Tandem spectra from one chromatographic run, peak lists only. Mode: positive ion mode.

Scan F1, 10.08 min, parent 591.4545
WEAK, ≤ 5 %:
331.188 333.200 413.260 588.434 589.513 388.848 252.876 336.225 375.216 320.859 575.402 524.833 362.256 173.132 441.742
MEDIUM, 5–25 %:
335.218
STRONG, 25–60 %:
589.445
VERY STRONG, > 60 %:
591.458

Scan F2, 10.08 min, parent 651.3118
MEDIUM, 5–25 %:
531.244 649.508 560.267 549.286 561.274 263.127 587.264 633.309 573.074 283.281 648.530 231.122 648.897 318.211 472.223 207.104
STRONG, 25–60 %:
559.273
VERY STRONG, > 60 %:
651.314

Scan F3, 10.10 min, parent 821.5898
MEDIUM, 5–25 %:
430.243 431.237 413.258 819.539 818.563 252.876 541.227 790.494 803.555 311.221 617.481 818.508 277.083 374.065 386.224 220.951
VERY STRONG, > 60 %:
821.593 429.238

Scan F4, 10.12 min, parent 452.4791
WEAK, ≤ 5 %:
449.324 385.251 256.263 366.761 414.047 242.241 194.074 243.748 400.745 436.496 277.169
MEDIUM, 5–25 %:
452.480 450.284 228.238 158.961
STRONG, 25–60 %:
414.268
VERY STRONG, > 60 %:
413.266

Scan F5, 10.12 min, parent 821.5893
WEAK, ≤ 5 %:
431.235 414.270 413.263 428.285 158.964 819.515 819.576 362.926 818.566 294.938 339.092 559.668 750.419 227.953
MEDIUM, 5–25 %:
429.239 430.243 427.282
VERY STRONG, > 60 %:
821.594

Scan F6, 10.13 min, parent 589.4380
MEDIUM, 5–25 %:
184.886 335.215 587.614 317.202 214.154 207.210 239.240 333.205 336.222 388.852 471.357 252.874 360.697 278.207 415.356 158.960
STRONG, 25–60 %:
587.425
VERY STRONG, > 60 %:
589.439

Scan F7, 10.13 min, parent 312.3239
MEDIUM, 5–25 %:
139.112 186.183 226.946
VERY STRONG, > 60 %:
312.324

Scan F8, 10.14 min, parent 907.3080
MEDIUM, 5–25 %:
486.123 439.131 488.119 441.132 226.948 489.108 362.923 218.105 523.600 905.550 173.119 903.619 145.106
STRONG, 25–60 %:
487.115 522.597 116.054
VERY STRONG, > 60 %:
172.114 485.120

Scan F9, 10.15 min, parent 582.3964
MEDIUM, 5–25 %:
254.283 259.135 271.133 413.262 444.868 226.958 312.265 544.352 573.389 174.110 381.215 158.960 199.133 233.199 548.371 580.433 244.943
VERY STRONG, > 60 %:
582.402

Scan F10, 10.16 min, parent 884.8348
WEAK, ≤ 5 %:
414.269
MEDIUM, 5–25 %:
413.268 496.303 496.569
STRONG, 25–60 %:
495.568 495.298
VERY STRONG, > 60 %:
494.565

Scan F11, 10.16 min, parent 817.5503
WEAK, ≤ 5 %:
430.917 189.015
MEDIUM, 5–25 %:
430.241 817.551 301.139 426.264 429.287 814.552 814.570 171.005 431.243 815.560
STRONG, 25–60 %:
429.240 425.263 414.267 428.283
VERY STRONG, > 60 %:
413.267 427.282

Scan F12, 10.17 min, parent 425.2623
MEDIUM, 5–25 %:
359.745 392.325 163.107 423.089 397.382 288.916 405.340 151.058 149.049 371.245 347.290 340.141 422.288 301.145 327.255
STRONG, 25–60 %:
175.012 218.100
VERY STRONG, > 60 %:
425.263

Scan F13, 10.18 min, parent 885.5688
WEAK, ≤ 5 %:
496.575
MEDIUM, 5–25 %:
496.303 495.567 497.306 414.269 885.571
STRONG, 25–60 %:
494.565 413.266
VERY STRONG, > 60 %:
495.299

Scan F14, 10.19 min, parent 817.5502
WEAK, ≤ 5 %:
315.153 171.008 430.303 226.948 302.147 468.306
MEDIUM, 5–25 %:
430.245 428.286 425.262 301.143 431.238 429.280 415.270 426.269
STRONG, 25–60 %:
414.269
VERY STRONG, > 60 %:
413.267 429.240 427.281

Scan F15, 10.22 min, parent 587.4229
MEDIUM, 5–25 %:
331.192 583.910 451.372 452.380 551.320 333.200 194.976 361.238 379.919 444.973 573.375 263.129 290.915 305.101 584.441 585.417 330.174
VERY STRONG, > 60 %:
587.429

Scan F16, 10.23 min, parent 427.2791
WEAK, ≤ 5 %:
301.144 360.322 110.106 424.487 158.964 420.197 176.022 78.929 175.020 192.970 357.142 393.366 425.494 390.180
MEDIUM, 5–25 %:
425.266 226.950 109.101
VERY STRONG, > 60 %:
427.283

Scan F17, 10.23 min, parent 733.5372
WEAK, ≤ 5 %:
631.428 413.265 158.966 226.948 109.100 341.213 346.349 165.123 573.852 430.920 351.181 394.318 420.276 645.503 353.189 427.337
MEDIUM, 5–25 %:
494.570
VERY STRONG, > 60 %:
733.544

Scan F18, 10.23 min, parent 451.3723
MEDIUM, 5–25 %:
413.343 449.275 384.228 171.007 383.975 133.104 255.280 449.201 329.361 301.131 228.230 408.422 449.364 189.018 270.099
STRONG, 25–60 %:
414.275
VERY STRONG, > 60 %:
451.375 413.267

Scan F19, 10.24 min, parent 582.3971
WEAK, ≤ 5 %:
251.195 291.204 414.319 151.104 289.180 413.272 447.895 578.581 131.087 312.254
MEDIUM, 5–25 %:
580.447 226.947 553.382 571.904 425.250 513.260 571.428
VERY STRONG, > 60 %:
582.403

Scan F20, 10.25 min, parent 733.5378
WEAK, ≤ 5 %:
430.912 494.573 413.259 399.246 526.825 148.930 226.948 631.416 731.019 425.294 495.565 730.859 318.200 731.481 215.151 332.158 333.131
VERY STRONG, > 60 %:
733.542

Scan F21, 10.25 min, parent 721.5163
WEAK, ≤ 5 %:
719.505 319.218 659.363 546.504 413.271 156.091 169.035 621.468 683.431 162.097 177.087 143.068 253.063 354.143
MEDIUM, 5–25 %:
718.806 158.963 719.821
VERY STRONG, > 60 %:
721.520

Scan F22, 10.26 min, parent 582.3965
WEAK, ≤ 5 %:
123.079 293.218 109.100 277.232 294.213 579.684 297.362 342.210 451.359
MEDIUM, 5–25 %:
139.051 309.917 175.041 476.456 504.137 559.804 288.246 580.285
VERY STRONG, > 60 %:
582.402

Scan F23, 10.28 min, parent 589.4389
WEAK, ≤ 5 %:
221.116 335.216 587.540 184.884 449.248 568.814 488.322 529.344 248.220 251.123 284.290 538.698 282.204 554.370 105.032
MEDIUM, 5–25 %:
333.199 587.430
VERY STRONG, > 60 %:
589.443

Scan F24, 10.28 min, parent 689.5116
WEAK, ≤ 5 %:
687.451 226.956 168.986 285.244 605.132 406.293 359.089 288.317 156.915 183.023 223.059 518.463 553.410 685.539 291.193 460.191 520.237
VERY STRONG, > 60 %:
689.515

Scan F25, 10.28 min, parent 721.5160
MEDIUM, 5–25 %:
719.508 718.820 717.549 226.947 319.165 446.896 692.620 718.410 514.976 515.753 719.359 296.898 319.298 407.273 447.235 710.570 468.312
VERY STRONG, > 60 %:
721.521

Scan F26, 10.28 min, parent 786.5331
MEDIUM, 5–25 %:
784.549 783.530 427.277 721.526 226.947 608.518 452.478 505.331 379.922 779.322 679.467 399.253 231.119 641.797 157.127 579.413 217.032
VERY STRONG, > 60 %:
786.540

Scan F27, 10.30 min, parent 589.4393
WEAK, ≤ 5 %:
454.832 553.869 587.342 585.418 150.093 331.200 109.065 221.120 494.553 554.361 587.537 316.683 427.290 319.113 521.181
MEDIUM, 5–25 %:
587.431 333.196
VERY STRONG, > 60 %:
589.443

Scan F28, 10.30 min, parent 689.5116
WEAK, ≤ 5 %:
405.299 687.404 670.957 288.260 178.089 411.222 427.279 253.886 486.990 371.211 447.903 557.373 686.832 288.919 101.961 285.174 248.208
VERY STRONG, > 60 %:
689.518

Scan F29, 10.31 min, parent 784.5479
WEAK, ≤ 5 %:
427.278 781.533 780.560 226.944 158.958 591.509 780.486 243.180 331.227 470.277 544.380 445.397 523.428
MEDIUM, 5–25 %:
609.525 653.384 610.524
STRONG, 25–60 %:
608.520
VERY STRONG, > 60 %:
784.554

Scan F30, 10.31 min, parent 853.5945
MEDIUM, 5–25 %:
427.281 808.001 430.910 444.265 651.883 334.694 452.484 451.381 632.500 265.261 453.318 527.282 684.935 362.918 455.278 567.358 691.529
VERY STRONG, > 60 %:
853.597

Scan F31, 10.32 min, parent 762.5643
MEDIUM, 5–25 %:
283.280 265.253 569.533 550.514 264.265 532.501 428.282 318.301 588.544 109.102 328.284
STRONG, 25–60 %:
762.571 427.282 568.526 587.545 300.288
VERY STRONG, > 60 %:
586.541 282.278

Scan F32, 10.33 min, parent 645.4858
WEAK, ≤ 5 %:
643.418 427.278 643.493 609.364 629.520 642.735 126.071 332.147 138.058 364.247 403.295 592.244 214.084 299.173 641.530 241.142 387.147
VERY STRONG, > 60 %:
645.491

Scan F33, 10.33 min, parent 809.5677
WEAK, ≤ 5 %:
308.325 221.010 362.244 405.354 155.108 391.293
MEDIUM, 5–25 %:
494.565 226.948 427.276 805.458 410.472 788.527 372.250 513.333 603.914
STRONG, 25–60 %:
806.532 807.536
VERY STRONG, > 60 %:
809.571

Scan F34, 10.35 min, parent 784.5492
WEAK, ≤ 5 %:
427.284 650.526 610.532 226.952 590.874 681.423 156.098 780.510 425.183 219.180 742.357 257.096 450.146 764.615 540.140
MEDIUM, 5–25 %:
609.524
STRONG, 25–60 %:
608.521
VERY STRONG, > 60 %:
784.554

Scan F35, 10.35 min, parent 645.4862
WEAK, ≤ 5 %:
226.951 427.276 335.241 431.915 475.036 578.523 643.491 611.946 242.138 361.203 365.117 158.970 444.868 180.065 368.150 428.291 233.120
VERY STRONG, > 60 %:
645.489

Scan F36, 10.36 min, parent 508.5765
WEAK, ≤ 5 %:
296.864 242.283 159.006 256.306 341.077 465.517
MEDIUM, 5–25 %:
428.286 226.957 429.280 357.217 294.278 506.558 132.052 370.858 427.427 489.804
STRONG, 25–60 %:
427.281
VERY STRONG, > 60 %:
508.578

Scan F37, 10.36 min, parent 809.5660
WEAK, ≤ 5 %:
123.117 273.175 301.013 636.253 301.222 405.283 789.484 132.985 476.547 139.077 309.213
MEDIUM, 5–25 %:
410.470 146.119 427.282 292.203
STRONG, 25–60 %:
807.539 806.530
VERY STRONG, > 60 %:
809.572

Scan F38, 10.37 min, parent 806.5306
MEDIUM, 5–25 %:
803.455 788.516 681.412 739.551 226.948 639.425 496.588 169.121 803.558 413.270 665.329 322.249 705.512 667.656 723.543
STRONG, 25–60 %:
427.281 804.617
VERY STRONG, > 60 %:
806.535

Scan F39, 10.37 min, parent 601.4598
WEAK, ≤ 5 %:
427.277 329.903 430.906 453.776 347.231 586.396 599.537 554.000 227.964 560.563 346.349 212.138 382.265 401.248 526.483 531.786 588.260
VERY STRONG, > 60 %:
601.465

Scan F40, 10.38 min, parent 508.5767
WEAK, ≤ 5 %:
373.165 111.044 389.441 315.257 439.278 121.103 242.290 238.907 507.032 450.501 107.085
MEDIUM, 5–25 %:
427.278 428.289 505.349 441.282 221.943 232.905
VERY STRONG, > 60 %:
508.579

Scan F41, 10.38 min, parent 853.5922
MEDIUM, 5–25 %:
445.259 449.277 846.599 451.303 315.194 789.492 851.595 448.384 293.166 786.533 226.953 273.185 449.396 255.109 383.897 320.860
STRONG, 25–60 %:
427.275
VERY STRONG, > 60 %:
853.597

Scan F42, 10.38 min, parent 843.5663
WEAK, ≤ 5 %:
133.083 728.387
MEDIUM, 5–25 %:
442.302 315.154 494.565 429.288 444.258 566.891 436.330 226.952 439.150 446.881
STRONG, 25–60 %:
443.256 428.284 440.284
VERY STRONG, > 60 %:
427.281 439.281 441.299

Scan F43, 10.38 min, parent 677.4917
WEAK, ≤ 5 %:
142.128 277.182 391.289
MEDIUM, 5–25 %:
675.467 339.340 141.090 321.314 336.934 663.445 537.332 675.314 304.302 465.212 627.660 271.143 420.172
STRONG, 25–60 %:
338.342
VERY STRONG, > 60 %:
677.497

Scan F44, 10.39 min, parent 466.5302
WEAK, ≤ 5 %:
429.285
MEDIUM, 5–25 %:
428.285 466.532
VERY STRONG, > 60 %:
427.283

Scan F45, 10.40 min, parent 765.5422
WEAK, ≤ 5 %:
282.277 588.548 568.525 362.926 429.289 569.538 265.278 283.282 301.294
MEDIUM, 5–25 %:
428.282 226.951 762.574 587.543 498.901 763.570
STRONG, 25–60 %:
586.537
VERY STRONG, > 60 %:
765.547 427.280

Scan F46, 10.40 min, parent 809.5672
WEAK, ≤ 5 %:
407.313 403.335 609.405 329.119 497.369 641.409 443.270 610.376 243.124
MEDIUM, 5–25 %:
806.530 807.534 146.117 427.281 313.273 223.015 444.289 807.628
VERY STRONG, > 60 %:
809.574

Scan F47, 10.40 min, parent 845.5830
WEAK, ≤ 5 %:
425.274 445.257 443.303 843.576 842.539
MEDIUM, 5–25 %:
442.299 440.284 444.258 315.153 429.287
STRONG, 25–60 %:
441.297 428.286 443.255
VERY STRONG, > 60 %:
427.281 439.280

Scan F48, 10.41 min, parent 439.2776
MEDIUM, 5–25 %:
437.240 360.315 315.153 371.165 243.953 401.271 189.026 396.292 301.162 181.165 306.894 397.252 171.007 395.136 226.958 345.232 248.195
VERY STRONG, > 60 %:
439.279

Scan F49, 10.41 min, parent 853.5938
WEAK, ≤ 5 %:
601.437 546.304
MEDIUM, 5–25 %:
851.605 427.279 226.948 446.259 631.489 851.454 719.508 439.283 128.002 443.257 267.274 192.923 445.265 441.308 413.262
VERY STRONG, > 60 %:
853.599

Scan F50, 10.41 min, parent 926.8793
WEAK, ≤ 5 %:
508.576 924.018 520.577
MEDIUM, 5–25 %:
923.014 524.602 922.004
STRONG, 25–60 %:
523.600
VERY STRONG, > 60 %:
522.597

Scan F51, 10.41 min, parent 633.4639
MEDIUM, 5–25 %:
362.930 631.448 430.911 631.408 377.231 155.066 279.137 567.828 244.137 364.935 529.592 142.056 432.904 421.209 306.277
STRONG, 25–60 %:
158.962 226.951
VERY STRONG, > 60 %:
633.468

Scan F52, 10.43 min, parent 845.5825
WEAK, ≤ 5 %:
430.288 459.307
MEDIUM, 5–25 %:
442.300 443.255 440.287 429.286 444.259 315.156
STRONG, 25–60 %:
428.286 439.281
VERY STRONG, > 60 %:
427.281 441.297

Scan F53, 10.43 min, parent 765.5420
WEAK, ≤ 5 %:
498.891 362.923 588.492 218.930 313.272 763.579 763.477 634.877
MEDIUM, 5–25 %:
427.281 587.546 428.282 226.956 586.538 587.467 763.522 568.530 158.962
VERY STRONG, > 60 %:
765.546

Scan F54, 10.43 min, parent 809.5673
WEAK, ≤ 5 %:
226.950 611.416 807.541 155.068 491.303 578.858 407.336 251.164 427.286 346.220 151.099 636.470 731.909 807.101 419.198 158.968
MEDIUM, 5–25 %:
806.529
VERY STRONG, > 60 %:
809.574

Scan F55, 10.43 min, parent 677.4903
WEAK, ≤ 5 %:
495.274 226.951 109.106 218.072 400.092 447.296 156.079 544.631 155.105 266.083 611.418 405.296 609.782 287.143 624.200
MEDIUM, 5–25 %:
277.185 675.478
VERY STRONG, > 60 %:
677.495

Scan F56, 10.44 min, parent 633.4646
WEAK, ≤ 5 %:
393.201 599.297 564.007 191.185 301.286 57.928 158.998 253.031 192.100
MEDIUM, 5–25 %:
362.927 158.965 631.453 631.418 226.952 430.912 561.284 363.920
VERY STRONG, > 60 %:
633.468

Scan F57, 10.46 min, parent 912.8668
WEAK, ≤ 5 %:
306.896 910.654 228.962 281.079 547.244
MEDIUM, 5–25 %:
522.597 496.571 427.277 509.582 439.283 909.650 428.285 495.289 441.295 523.597
STRONG, 25–60 %:
495.569 508.578
VERY STRONG, > 60 %:
494.566

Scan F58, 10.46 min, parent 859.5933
WEAK, ≤ 5 %:
315.160 456.262 458.269 445.257 631.327 855.608 455.250 857.554 857.503 428.277 444.253
MEDIUM, 5–25 %:
439.279 442.301 443.304 443.254 440.284 457.271
VERY STRONG, > 60 %:
441.298

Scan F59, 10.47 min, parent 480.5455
WEAK, ≤ 5 %:
443.297 413.265 256.302 441.099 141.161 171.002 278.167 357.662 414.264 208.965 478.374 221.233
MEDIUM, 5–25 %:
440.284 315.154
STRONG, 25–60 %:
480.549 439.281 442.301
VERY STRONG, > 60 %:
441.294

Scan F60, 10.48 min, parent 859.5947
WEAK, ≤ 5 %:
427.277 855.594 859.604 444.266 856.598 857.570 455.255 171.004
MEDIUM, 5–25 %:
457.266 440.285 443.254 315.156 458.270 443.303
STRONG, 25–60 %:
442.301 439.283
VERY STRONG, > 60 %:
441.298

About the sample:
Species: Cyanobacteria
Mass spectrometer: maXis
Preparation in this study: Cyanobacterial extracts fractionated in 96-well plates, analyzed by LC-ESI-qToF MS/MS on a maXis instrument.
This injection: method: LC-ESI-qToF MS/MS, maXis
Study: Cyanobacteria
